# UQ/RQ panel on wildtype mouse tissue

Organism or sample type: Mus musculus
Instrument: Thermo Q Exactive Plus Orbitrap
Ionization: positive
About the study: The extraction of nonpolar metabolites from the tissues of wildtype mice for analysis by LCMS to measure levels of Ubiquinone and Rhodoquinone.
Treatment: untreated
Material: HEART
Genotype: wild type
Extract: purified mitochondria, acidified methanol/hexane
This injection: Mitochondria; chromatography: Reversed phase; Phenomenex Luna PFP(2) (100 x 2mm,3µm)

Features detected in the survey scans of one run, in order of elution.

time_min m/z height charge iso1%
8.39 919.717 2.9e4 - -
8.39 730.563 2.5e4 - -
8.39 898.743 2.4e4 - -
8.39 894.711 2.3e4 - -
8.39 870.712 2.3e4 - -
8.39 880.616 2.3e4 1 54
8.39 819.598 1.9e4 - -
8.39 705.511 1.7e4 - -
8.39 993.767 1.7e4 - -
8.39 656.525 1.6e4 - -
8.39 631.552 2.3e4 - -
8.39 643.364 1.8e4 - -
8.39 863.624 1.7e4 1 70
8.39 605.419 1.7e4 - -
8.39 707.487 1.7e4 - -
8.39 932.865 4.5e4 - -
8.40 907.645 1.6e4 - -
8.40 788.613 2.5e4 1 55
8.40 746.563 2.0e4 - -
8.40 793.589 1.7e4 - -
8.40 854.576 1.7e4 1 52
8.40 693.465 1.6e4 - -
8.41 679.484 4.3e4 - -
8.41 669.427 2.9e4 - -
8.41 774.447 2.1e4 - -
8.41 912.814 2.1e4 - -
8.41 677.481 1.9e4 - -
8.41 690.525 1.9e4 - -
8.41 686.405 4.1e4 - -
8.41 969.747 2.6e4 - -
8.41 907.874 1.8e4 - -
8.41 957.282 1.7e4 - -
8.41 933.871 2.4e4 - -
8.41 686.532 2.1e4 - -
8.41 659.512 1.6e4 - -
8.41 733.556 1.6e4 - -
8.42 907.844 1.9e4 - -
8.42 970.745 1.7e4 - -
8.42 731.492 1.6e4 - -
8.42 879.625 2.9e4 - -
8.42 701.412 1.8e4 - -
8.43 792.582 2.6e4 - -
8.43 686.543 2.6e4 - -
8.43 611.606 2.1e4 - -
8.43 791.557 1.7e4 - -
8.43 605.409 1.7e4 - -
8.43 774.458 2.4e4 - -
8.43 746.558 1.8e4 - -
8.43 689.525 1.7e4 - -
8.43 761.581 1.9e4 - -
8.43 666.465 1.6e4 - -
8.44 967.754 4.3e4 - -
8.44 737.551 3.8e4 - -
8.44 762.560 1.7e4 - -
8.44 911.808 6.7e4 - -
8.44 871.725 1.7e4 - -
8.45 774.595 1.6e4 - -
8.45 605.542 2.8e4 1 46
8.45 907.842 1.8e4 - -
8.45 786.609 1.7e4 - -
8.46 793.589 1.8e4 - -
8.46 667.644 1.7e4 - -
8.46 686.397 2.8e4 - -
8.46 638.605 3.1e4 - -
8.46 730.548 2.0e4 - -
8.48 934.878 1.7e4 - -
8.48 792.580 2.5e4 - -
8.48 686.534 2.5e4 - -
8.48 661.510 2.1e4 - -
8.48 744.586 1.8e4 - -
8.48 777.590 1.6e4 - -
8.48 762.562 1.9e4 - -
8.49 774.448 2.3e4 - -
8.49 730.546 2.2e4 - -
8.49 633.463 1.7e4 - -
8.49 639.616 1.6e4 - -
8.49 686.400 3.5e4 - -
8.49 968.756 3.2e4 - -
8.49 605.544 2.9e4 - -
8.49 707.496 1.8e4 - -
8.49 643.364 1.8e4 - -
8.49 906.853 6.5e4 - -
8.49 638.613 3.5e4 - -
8.49 923.764 3.2e4 - -
8.49 611.615 2.6e4 - -
8.49 814.645 1.7e4 1 65
8.49 917.702 1.6e4 - -
8.50 649.442 2.3e4 - -
8.50 605.417 2.0e4 - -
8.50 689.532 2.1e4 - -
8.50 744.580 1.9e4 - -
8.50 880.619 1.8e4 - -
8.50 832.647 1.8e4 - -
8.50 643.519 1.6e4 - -
8.51 751.527 1.7e4 - -
8.51 907.850 2.6e4 - -
8.51 854.576 1.8e4 1 30
8.51 686.412 3.6e4 - -
8.51 790.588 1.7e4 - -
8.51 605.538 2.6e4 - -
